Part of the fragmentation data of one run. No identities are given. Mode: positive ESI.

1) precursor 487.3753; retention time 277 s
146.869 | 233
147.023 | 99
148.886 | 120
151.075 | 100
165.088 | 84
179.076 | 22
232.988 | 137
233.000 | 100
293.166 | 28
427.012 | 687
445.019 | 103
445.370 | 443
469.361 | 71
487.381 | 999

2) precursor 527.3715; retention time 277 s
323.219 | 109
341.241 | 9
406.911 | 38
467.371 | 20
471.110 | 10
527.369 | 999

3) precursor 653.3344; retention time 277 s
117.009 | 15
189.028 | 8
241.057 | 6
245.093 | 6
255.088 | 20
301.154 | 11
323.175 | 40
353.188 | 54
361.097 | 15
383.196 | 15
391.100 | 42
391.113 | 11
417.154 | 28
447.170 | 156
533.127 | 19
558.150 | 14
615.179 | 25
617.172 | 40
653.335 | 999

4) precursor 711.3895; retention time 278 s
59.065 | 58
195.043 | 19
237.085 | 27
277.212 | 7
571.175 | 11
592.133 | 22
614.125 | 11
615.175 | 111
616.160 | 44
617.182 | 22
651.144 | 125
651.310 | 11
653.326 | 46
655.132 | 11
673.309 | 35
693.077 | 23
711.393 | 999

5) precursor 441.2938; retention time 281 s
375.189 | 999

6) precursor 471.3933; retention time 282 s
88.081 | 40
187.085 | 78
270.242 | 530
271.247 | 405
411.033 | 72
453.179 | 61
453.372 | 76
453.389 | 289
471.393 | 999

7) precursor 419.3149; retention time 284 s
57.072 | 90
57.084 | 64
71.089 | 218
71.096 | 43
85.103 | 337
127.149 | 337
149.022 | 941
167.031 | 88
275.166 | 83
293.178 | 399
419.313 | 999

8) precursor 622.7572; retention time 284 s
215.143 | 49
216.146 | 43
223.052 | 258
224.055 | 137
241.062 | 37
244.997 | 33
271.205 | 81
272.208 | 111
279.115 | 156
280.117 | 143
335.176 | 111
336.181 | 150
397.060 | 53
398.063 | 55
433.154 | 86
434.157 | 124
453.122 | 170
454.126 | 303
509.185 | 329
510.189 | 999
565.247 | 114
566.252 | 691

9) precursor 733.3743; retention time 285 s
113.072 | 234
643.280 | 63
643.325 | 32
692.262 | 98
720.279 | 33
733.370 | 999

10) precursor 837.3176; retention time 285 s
217.019 | 232
643.293 | 999
777.249 | 23
837.318 | 833

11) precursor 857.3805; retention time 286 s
116.969 | 24
184.074 | 84
195.034 | 227
237.082 | 999
643.290 | 51
842.598 | 55
857.390 | 444

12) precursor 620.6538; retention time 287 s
184.072 | 76
215.140 | 70
223.049 | 95
226.988 | 118
241.203 | 85
243.175 | 90
271.204 | 149
279.118 | 129
335.177 | 278
377.095 | 45
415.147 | 211
433.139 | 36
437.402 | 61
451.690 | 86
453.125 | 296
509.184 | 999
509.224 | 50
537.262 | 27
563.503 | 55
565.213 | 28
565.245 | 869
605.280 | 71

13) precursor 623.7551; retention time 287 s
223.050 | 200
224.055 | 158
225.057 | 85
272.212 | 91
273.214 | 67
279.114 | 118
280.118 | 161
281.121 | 96
335.176 | 81
336.183 | 147
337.185 | 105
399.061 | 73
434.161 | 107
435.158 | 77
453.123 | 61
454.127 | 245
455.129 | 290
509.181 | 93
510.188 | 447
511.191 | 999
566.250 | 231
567.256 | 780

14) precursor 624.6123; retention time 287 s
223.053 | 131
224.054 | 132
225.057 | 120
271.205 | 60
272.209 | 71
273.213 | 78
279.112 | 63
280.118 | 126
281.121 | 102
335.176 | 69
336.182 | 122
337.185 | 88
435.159 | 85
436.163 | 66
454.128 | 65
455.129 | 185
456.131 | 229
510.190 | 115
511.190 | 609
512.193 | 999
567.253 | 238
568.257 | 881

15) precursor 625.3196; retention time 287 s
223.052 | 89
225.059 | 35
237.084 | 32
271.203 | 54
273.211 | 29
279.115 | 57
281.126 | 29
335.179 | 74
336.177 | 32
337.184 | 47
338.185 | 53
453.125 | 94
455.132 | 42
456.136 | 28
509.186 | 355
511.185 | 27
512.195 | 94
513.198 | 191
565.248 | 999
568.257 | 99
569.260 | 134
625.325 | 993

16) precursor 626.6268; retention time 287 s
223.052 | 75
224.057 | 26
241.061 | 24
271.201 | 42
279.137 | 25
336.178 | 60
509.189 | 51
510.183 | 111
510.197 | 23
512.187 | 34
513.196 | 115
565.251 | 156
566.250 | 999
570.267 | 233

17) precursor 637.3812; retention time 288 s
279.124 | 48
337.019 | 103
509.187 | 186
525.179 | 220
565.246 | 178
581.237 | 591
620.296 | 53
621.308 | 999

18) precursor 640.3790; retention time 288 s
336.179 | 26
454.124 | 36
455.128 | 38
510.188 | 91
511.191 | 188
566.251 | 48
567.253 | 167
622.313 | 42
623.316 | 999

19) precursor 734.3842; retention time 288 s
113.072 | 58
271.210 | 22
433.153 | 137
509.176 | 31
509.205 | 62
565.233 | 73
565.262 | 170
594.184 | 33
616.178 | 990
621.309 | 999
632.172 | 69
638.140 | 138
638.167 | 85
656.165 | 52
674.172 | 142
674.209 | 71
674.239 | 106

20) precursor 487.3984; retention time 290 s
149.097 | 29
151.075 | 83
163.075 | 45
165.091 | 296
175.076 | 58
175.111 | 27
177.091 | 121
188.085 | 24
189.092 | 92
189.129 | 24
191.107 | 101
203.107 | 285
205.122 | 98
217.123 | 88
219.138 | 24
231.138 | 112
245.154 | 61
263.129 | 25
409.347 | 33
427.015 | 37
427.357 | 999
445.368 | 611

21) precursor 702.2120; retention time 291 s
73.050 | 17
147.067 | 22
207.030 | 41
223.064 | 140
266.999 | 123
281.052 | 173
297.083 | 99
299.060 | 15
315.094 | 35
341.019 | 274
355.071 | 631
359.030 | 16
371.102 | 571
429.090 | 444
445.121 | 446
463.132 | 19
503.109 | 23
519.132 | 38
651.143 | 16
667.177 | 147
685.188 | 45
702.214 | 999

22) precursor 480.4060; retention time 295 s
125.059 | 30
127.039 | 30
137.059 | 78
167.069 | 144
174.152 | 69
263.202 | 41
319.268 | 37
319.337 | 27
333.252 | 28
337.352 | 94
385.347 | 138
399.361 | 97
402.341 | 208
403.358 | 360
409.323 | 31
417.374 | 240
427.353 | 127
427.387 | 32
439.352 | 43
445.365 | 844
463.377 | 999
480.402 | 670

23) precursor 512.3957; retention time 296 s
85.035 | 47
111.121 | 72
123.131 | 57
125.056 | 33
125.065 | 105
149.103 | 21
177.110 | 45
318.182 | 30
375.323 | 198
379.356 | 33
381.346 | 167
390.968 | 135
391.357 | 262
407.338 | 69
407.360 | 999
417.337 | 584
421.369 | 175
435.343 | 383
435.365 | 36
449.368 | 217
495.357 | 465
512.389 | 859

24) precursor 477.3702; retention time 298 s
57.083 | 28
59.064 | 998
137.060 | 64
153.055 | 45
195.037 | 217
213.125 | 40
223.049 | 27
271.212 | 75
279.115 | 176
305.028 | 96
335.178 | 151
345.154 | 68
361.098 | 70
403.350 | 37
416.997 | 37
417.156 | 607
417.341 | 280
427.366 | 113
445.350 | 39
445.382 | 212
459.341 | 59
477.364 | 999

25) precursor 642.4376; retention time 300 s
105.070 | 72
195.037 | 52
448.397 | 39
582.304 | 45
582.358 | 45
582.421 | 30
601.288 | 61
625.324 | 47
625.407 | 999
642.439 | 409

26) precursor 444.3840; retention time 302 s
150.092 | 219
178.085 | 33
416.389 | 301
444.381 | 999

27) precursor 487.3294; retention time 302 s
146.871 | 69
148.890 | 49
165.094 | 51
181.104 | 52
195.031 | 85
232.983 | 209
263.081 | 94
293.190 | 29
319.144 | 182
319.179 | 35
324.909 | 157
366.960 | 28
375.207 | 319
427.010 | 999
427.368 | 80
428.351 | 20
431.270 | 247
445.029 | 133
445.366 | 268
487.330 | 404

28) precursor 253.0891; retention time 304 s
59.064 | 489
88.937 | 23
114.950 | 33
116.968 | 767
134.977 | 65
152.988 | 31
195.036 | 999
253.087 | 81

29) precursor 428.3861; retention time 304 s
59.064 | 11
116.967 | 38
119.084 | 8
151.074 | 26
165.089 | 27
175.105 | 9
176.108 | 37
189.088 | 43
190.119 | 39
202.118 | 20
203.128 | 140
231.132 | 32
233.990 | 43
372.317 | 40
428.390 | 999

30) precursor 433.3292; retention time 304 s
57.075 | 285
71.090 | 312
71.097 | 42
85.102 | 307
85.114 | 46
116.971 | 240
127.147 | 94
141.159 | 218
149.023 | 590
167.069 | 22
195.035 | 523
196.043 | 23
238.085 | 77
239.000 | 214
239.091 | 39
275.167 | 125
289.183 | 341
293.179 | 86
372.250 | 129
416.267 | 34
433.326 | 999

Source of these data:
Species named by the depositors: Homo sapiens/Rattus norvegicus
Study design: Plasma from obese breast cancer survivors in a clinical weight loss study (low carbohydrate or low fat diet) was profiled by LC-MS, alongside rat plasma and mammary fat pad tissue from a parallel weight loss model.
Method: QTOF positive mode
Study: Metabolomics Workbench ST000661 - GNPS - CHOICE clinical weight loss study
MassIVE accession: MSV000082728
